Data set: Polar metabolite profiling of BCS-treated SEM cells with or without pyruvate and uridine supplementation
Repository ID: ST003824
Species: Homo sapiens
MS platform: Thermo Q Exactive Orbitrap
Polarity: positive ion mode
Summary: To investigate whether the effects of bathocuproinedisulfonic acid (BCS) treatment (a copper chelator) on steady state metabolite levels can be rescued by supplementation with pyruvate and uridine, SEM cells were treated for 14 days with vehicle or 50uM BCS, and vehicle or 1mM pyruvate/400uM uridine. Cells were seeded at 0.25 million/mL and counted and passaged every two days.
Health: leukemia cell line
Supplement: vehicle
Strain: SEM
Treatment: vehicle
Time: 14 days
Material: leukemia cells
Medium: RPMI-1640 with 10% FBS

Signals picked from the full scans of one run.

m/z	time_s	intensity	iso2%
237.195	44	5.0e5	-
238.199	49	7.3e4	-
182.190	65	2.4e5	-
199.216	67	4.5e4	-
211.180	78	4.8e4	-
144.982	97	2.7e5	-
179.125	98	1.4e5	-
884.535	103	5.7e5	-
767.556	103	3.5e5	-
387.287	103	2.2e5	-
885.538	104	5.6e5	-
336.324	104	5.4e5	-
339.287	104	5.0e5	-
280.262	104	3.4e5	-
863.553	104	2.1e5	-
241.059	104	1.4e5	-
575.499	104	1.3e5	-
87.839	106	4.0e5	-
932.615	106	3.5e5	-
930.600	106	2.8e5	-
100.509	106	2.7e5	-
865.569	106	2.6e5	-
653.545	106	2.5e5	-
684.547	106	2.5e5	-
577.306	106	2.4e5	-
599.501	106	2.1e5	-
87.950	106	1.9e5	-
928.584	106	1.8e5	-
657.297	106	1.4e5	-
631.559	106	1.4e5	-
943.410	106	1.3e5	-
629.265	106	1.3e5	-
646.251	107	5.8e5	-
748.516	107	5.7e5	-
880.580	107	5.3e5	-
688.257	107	5.1e5	-
81.393	107	4.8e5	-
637.300	107	3.6e5	-
371.313	107	3.5e5	-
610.177	107	3.2e5	-
